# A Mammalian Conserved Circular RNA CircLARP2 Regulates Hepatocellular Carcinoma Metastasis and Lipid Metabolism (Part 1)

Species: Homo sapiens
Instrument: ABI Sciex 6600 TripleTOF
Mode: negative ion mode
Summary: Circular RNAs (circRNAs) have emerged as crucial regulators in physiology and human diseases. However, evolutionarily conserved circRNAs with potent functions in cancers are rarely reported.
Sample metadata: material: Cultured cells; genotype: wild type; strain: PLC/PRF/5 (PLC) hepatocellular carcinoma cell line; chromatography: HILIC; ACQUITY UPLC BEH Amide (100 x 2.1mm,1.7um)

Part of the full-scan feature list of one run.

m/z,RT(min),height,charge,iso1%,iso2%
236.988,7.75,1.3e3,-,-,-
297.039,7.75,1.2e3,-,-,-
271.999,7.76,7.1e3,1,10,-
562.044,7.76,5.6e3,-,-,-
580.059,7.76,3.7e3,-,-,-
573.057,7.76,3.2e3,-,-,-
204.033,7.76,2.7e3,-,-,-
115.003,7.76,2.1e3,-,-,-
559.223,7.76,1.6e3,-,-,-
239.016,7.76,1.4e3,-,-,-
662.088,7.76,1.4e3,-,-,-
516.057,7.76,1.2e3,-,-,-
94.981,7.76,1.1e3,-,-,-
293.041,7.78,5.8e3,-,-,-
718.098,7.78,2.7e3,-,-,-
582.059,7.78,2.2e3,-,-,-
544.038,7.78,1.5e3,-,-,-
532.029,7.78,1.5e3,-,-,-
150.982,7.78,1.4e3,-,-,-
346.121,7.78,1.3e3,-,-,-
541.059,7.78,1.2e3,-,-,-
228.955,7.78,1.2e3,-,-,-
61.988,7.79,8.0e3,-,-,-
583.059,7.79,5.6e3,1,22,12
489.054,7.79,3.8e3,2,41,-
429.020,7.79,3.6e3,-,-,-
581.042,7.79,2.8e3,-,-,-
568.064,7.79,2.4e3,-,-,-
448.003,7.79,2.1e3,-,-,-
659.115,7.79,2.1e3,1,33,-
321.039,7.79,1.5e3,-,-,-
421.074,7.79,1.4e3,-,-,-
979.125,7.79,1.3e3,-,-,-
300.976,7.79,1.3e3,-,-,-
254.988,7.80,1.7e3,-,-,-
358.946,7.80,1.3e3,-,-,-
241.011,7.80,1.2e3,-,-,-
132.032,7.80,1.1e3,-,-,-
519.053,7.81,5.9e3,-,-,-
205.035,7.81,3.0e3,-,-,-
491.012,7.82,6.8e3,-,-,-
196.012,7.82,3.6e3,-,-,-
338.988,7.82,3.6e3,-,-,-
438.019,7.82,3.0e3,-,-,-
370.053,7.82,2.5e3,-,-,-
257.079,7.82,1.7e3,-,-,-
527.995,7.82,1.4e3,-,-,-
617.134,7.82,1.2e3,-,-,-
492.008,7.82,1.2e3,-,-,-
456.042,7.82,1.1e3,-,-,-
148.964,7.83,1.0e4,-,-,-
226.942,7.83,7.7e3,-,-,-
244.951,7.83,4.8e3,-,-,-
156.937,7.83,3.9e3,-,-,-
336.972,7.83,3.1e3,-,-,-
431.142,7.83,2.8e3,-,-,-
217.004,7.83,2.1e3,-,-,-
332.020,7.83,1.9e3,-,-,-
406.047,7.83,1.6e3,1,33,-
376.912,7.83,1.5e3,-,-,-
128.035,7.83,1.4e3,-,-,-
80.963,7.83,1.1e3,-,-,-
246.941,7.85,3.5e3,-,-,-
629.057,7.85,3.2e3,1,37,-
146.046,7.85,1.9e3,-,-,-
439.981,7.85,1.6e3,-,-,-
522.041,7.86,2.5e3,1,27,-
487.984,7.86,2.2e3,-,-,-
497.007,7.86,1.7e3,-,-,-
373.048,7.86,1.3e3,-,-,-
304.073,7.86,1.1e3,-,-,-
592.024,7.87,9.7e3,1,20,8
550.993,7.87,8.3e3,1,14,-
604.925,7.87,6.6e3,-,-,-
566.054,7.87,6.0e3,-,-,-
615.005,7.87,4.9e3,-,-,-
312.948,7.87,3.9e3,-,-,-
338.065,7.87,3.3e3,-,-,-
626.906,7.87,3.0e3,-,-,-
460.963,7.87,2.6e3,-,-,-
352.967,7.87,2.5e3,-,-,-
376.134,7.87,2.0e3,-,-,-
796.054,7.87,1.9e3,-,-,-
272.957,7.87,1.8e3,-,-,-
600.017,7.87,1.4e3,-,-,-
717.997,7.87,1.3e3,-,-,-
485.096,7.87,1.2e3,-,-,-
192.990,7.87,1.2e3,-,-,-
562.063,7.87,1.1e3,-,-,-
761.959,7.87,1.1e3,-,-,-
247.056,7.88,8.9e3,-,-,-
370.932,7.88,6.0e3,-,-,-
292.970,7.88,3.3e3,-,-,-
332.923,7.88,3.1e3,-,-,-
486.044,7.88,1.9e3,-,-,-
154.974,7.88,1.9e3,-,-,-
132.029,7.88,1.6e3,-,-,-
581.007,7.88,1.5e3,-,-,-
614.008,7.88,1.3e3,-,-,-
503.999,7.88,1.2e3,-,-,-
314.096,7.88,1.2e3,-,-,-
359.030,7.89,4.8e3,1,15,-
289.033,7.89,4.2e3,-,-,-
210.998,7.89,3.8e3,-,-,-
294.996,7.89,2.5e3,-,-,-
519.048,7.89,2.3e3,-,-,-
445.015,7.89,1.8e3,-,-,-
446.945,7.89,1.8e3,-,-,-
457.018,7.89,1.4e3,-,-,-
476.960,7.90,4.9e3,-,-,-
61.018,7.90,4.0e3,-,-,-
217.002,7.90,2.6e3,-,-,-
716.951,7.90,1.9e3,-,-,-
322.041,7.92,3.3e3,-,-,-
428.027,7.92,2.0e3,-,-,-
356.989,7.92,1.3e3,-,-,-
390.889,7.92,1.2e3,-,-,-
504.944,7.92,1.1e3,-,-,-
806.999,7.93,9.6e3,-,-,-
424.975,7.93,6.9e3,-,-,-
462.963,7.93,3.4e3,-,-,-
499.015,7.93,3.3e3,-,-,-
515.079,7.93,2.7e3,-,-,-
629.047,7.93,2.2e3,-,-,-
828.984,7.93,1.6e3,1,76,-
709.024,7.93,1.4e3,-,-,-
830.039,7.93,1.3e3,-,-,-
738.939,7.93,1.1e3,-,-,-
459.030,7.93,1.1e3,-,-,-
482.961,7.94,8.0e3,-,-,-
604.065,7.94,5.4e3,1,19,-
420.013,7.94,2.2e3,-,-,-
348.097,7.94,1.3e3,-,-,-
828.942,7.94,1.1e3,-,-,-
401.734,7.95,7.1e3,1,18,-
522.956,7.95,4.3e3,-,-,-
535.042,7.95,4.0e3,-,-,-
444.950,7.95,3.6e3,-,-,-
168.988,7.95,2.9e3,-,-,-
308.974,7.95,2.9e3,-,-,-
305.017,7.95,2.9e3,-,-,-
398.014,7.95,1.9e3,-,-,-
388.941,7.96,2.7e3,-,-,-
500.975,7.96,1.9e3,-,-,-
545.980,7.96,1.4e3,-,-,-
115.003,7.96,1.2e3,-,-,-
380.011,7.97,4.3e3,-,-,-
603.011,7.97,1.6e3,-,-,-
418.991,7.97,1.6e3,-,-,-
295.992,7.97,1.5e3,-,-,-
248.973,7.97,1.4e3,-,-,-
78.717,7.97,1.3e3,-,-,-
218.949,7.97,1.1e3,-,-,-
544.936,7.97,1.1e3,-,-,-
362.048,7.98,3.6e3,-,-,-
271.998,7.98,2.2e3,-,-,-
671.007,7.98,1.1e3,-,-,-
424.074,7.98,1.1e3,-,-,-
544.927,7.98,1.1e3,-,-,-
384.985,7.99,1.0e4,-,-,-
634.075,7.99,9.2e3,-,-,-
566.060,7.99,5.5e3,-,-,-
319.046,7.99,4.1e3,-,-,-
211.002,7.99,3.2e3,-,-,-
184.039,7.99,2.1e3,-,-,-
714.048,7.99,1.2e3,-,-,-
558.026,7.99,1.1e3,-,-,-
350.104,8.00,9.9e3,-,-,-
522.947,8.00,5.4e3,-,-,-
296.987,8.00,4.6e3,-,-,-
238.896,8.00,2.6e3,-,-,-
204.031,8.00,1.4e3,-,-,-
385.978,8.00,1.1e3,-,-,-
436.001,8.01,1.8e3,-,-,-
652.068,8.01,1.3e3,-,-,-
601.004,8.02,6.1e3,-,-,-
254.987,8.02,3.1e3,-,-,-
314.903,8.02,2.0e3,-,-,-
620.048,8.03,7.5e3,-,-,-
578.195,8.03,3.3e3,-,-,-
602.017,8.03,2.0e3,-,-,-
621.065,8.03,1.8e3,-,-,-
583.131,8.03,1.2e3,-,-,-
587.015,8.04,5.7e3,-,-,-
960.372,8.04,2.2e3,-,-,-
175.023,8.04,2.0e3,-,-,-
584.045,8.04,2.0e3,-,-,-
129.017,8.04,1.7e3,-,-,-
623.054,8.04,1.2e3,-,-,-
273.000,8.05,7.8e3,-,-,-
418.034,8.05,2.9e3,-,-,-
388.116,8.05,2.5e3,-,-,-
527.964,8.05,2.0e3,-,-,-
131.084,8.05,1.6e3,-,-,-
588.073,8.05,1.6e3,-,-,-
265.151,8.05,1.2e3,-,-,-
426.079,8.06,6.0e3,-,-,-
330.055,8.06,2.3e3,-,-,-
521.973,8.06,1.2e3,-,-,-
334.880,8.08,8.1e3,-,-,-
